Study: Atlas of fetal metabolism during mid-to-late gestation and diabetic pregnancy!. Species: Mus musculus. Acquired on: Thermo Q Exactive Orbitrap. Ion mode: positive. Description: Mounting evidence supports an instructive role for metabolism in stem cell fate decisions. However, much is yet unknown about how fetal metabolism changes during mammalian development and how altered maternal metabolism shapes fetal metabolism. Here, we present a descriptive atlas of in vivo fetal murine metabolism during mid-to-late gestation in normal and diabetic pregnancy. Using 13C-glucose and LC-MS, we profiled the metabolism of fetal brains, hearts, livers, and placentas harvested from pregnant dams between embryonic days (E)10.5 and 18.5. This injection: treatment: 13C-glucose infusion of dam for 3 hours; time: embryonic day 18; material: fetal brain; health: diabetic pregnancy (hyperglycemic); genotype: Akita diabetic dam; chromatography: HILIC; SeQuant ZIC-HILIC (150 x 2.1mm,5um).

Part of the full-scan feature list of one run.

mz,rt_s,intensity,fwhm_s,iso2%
167.1540,11,2.8e4,27,-
212.1308,14,3.2e4,14,-
331.1726,18,5.4e3,68,-
359.1210,18,4.3e3,24,-
526.4299,21,3.9e3,24,-
212.0639,28,3.0e4,17,-
399.2115,35,4.9e3,61,-
212.1372,38,1.9e4,68,-
295.1647,38,5.4e3,68,-
212.0145,41,4.6e4,31,-
255.0686,41,4.5e3,31,-
262.9428,41,4.1e3,41,-
213.1478,45,5.7e3,51,-
223.1687,45,4.9e3,34,-
220.1772,45,4.8e3,27,-
405.2220,45,4.7e3,51,-
137.0247,45,4.1e3,41,-
212.1273,48,5.8e4,54,-
212.1054,48,4.5e4,44,-
171.1197,48,7.9e3,24,-
147.1125,48,5.1e3,41,-
188.1642,48,4.9e3,58,-
161.0806,48,4.8e3,37,-
268.1034,48,4.6e3,20,-
119.0856,52,5.7e3,34,-
278.0835,52,4.9e3,27,-
175.1326,52,4.8e3,44,-
234.1151,52,4.6e3,44,-
257.0616,52,4.6e3,17,-
338.3409,52,4.5e3,20,-
166.0642,52,4.2e3,37,-
212.0601,55,6.0e4,57,-
212.1045,55,3.9e4,47,-
205.1432,55,4.9e3,58,-
215.1572,55,4.9e3,34,-
268.1537,55,4.5e3,27,-
226.0970,55,4.5e3,54,-
318.9380,55,4.4e3,27,-
231.1587,55,4.1e3,21,-
212.1311,59,4.0e4,34,-
150.0911,59,4.7e3,34,-
134.0810,59,4.3e3,37,-
212.0644,65,2.9e4,41,-
405.1983,65,1.1e4,71,-
212.1793,69,3.7e4,20,-
149.0596,69,4.8e3,51,-
149.1366,69,4.7e3,31,-
315.2521,69,4.6e3,41,-
359.1212,69,4.6e3,24,-
161.1170,69,4.5e3,27,-
212.0497,72,1.0e4,41,-
339.6203,72,7.3e3,61,-
271.2260,72,6.8e3,51,-
423.2477,72,5.4e3,65,-
193.1432,72,4.6e3,37,-
315.1575,75,9.6e4,64,-
212.0113,75,5.0e4,47,-
212.1113,75,1.1e4,37,-
213.0941,82,3.9e4,13,-
884.5422,85,2.0e5,24,-
400.2434,85,1.3e5,271,-
740.5209,88,1.8e5,21,-
447.3461,88,1.4e5,21,-
718.5729,91,1.9e5,9,-
78.2795,91,1.9e5,18,-
81.1701,91,1.8e5,24,-
708.4888,91,1.8e5,24,-
452.3941,91,1.8e5,27,-
351.2426,91,1.6e5,18,-
83.0846,91,1.5e5,18,-
89.6180,91,1.4e5,24,-
570.4560,91,1.4e5,18,-
71.0850,91,1.4e5,18,-
830.5674,91,1.4e5,12,-
84.3961,91,1.3e5,15,-
81.6180,91,1.0e5,33,-
326.3244,91,9.8e4,42,-
876.5590,91,9.3e4,12,-
177.1482,91,7.9e4,15,-
746.6038,94,1.8e5,24,-
589.5658,94,1.7e5,18,-
424.3623,94,1.6e5,24,-
293.1904,94,1.5e5,21,-
344.2612,94,1.4e5,24,-
724.5254,94,1.1e5,21,-
87.0628,94,9.5e4,15,-
304.2476,97,1.9e5,27,-
300.6997,97,1.8e5,24,-
468.3887,97,1.3e5,18,-
537.6716,97,1.3e5,18,-
118.0652,97,1.3e5,30,-
380.3363,97,1.3e5,21,-
128.1069,97,1.3e5,33,-
240.2315,97,9.9e4,18,-
611.5342,100,1.9e5,21,-
70.0651,100,1.9e5,30,-
561.6791,100,1.5e5,21,-
70.8198,100,1.5e5,30,-
72.0435,100,1.5e5,24,-
70.5699,100,1.4e5,30,-
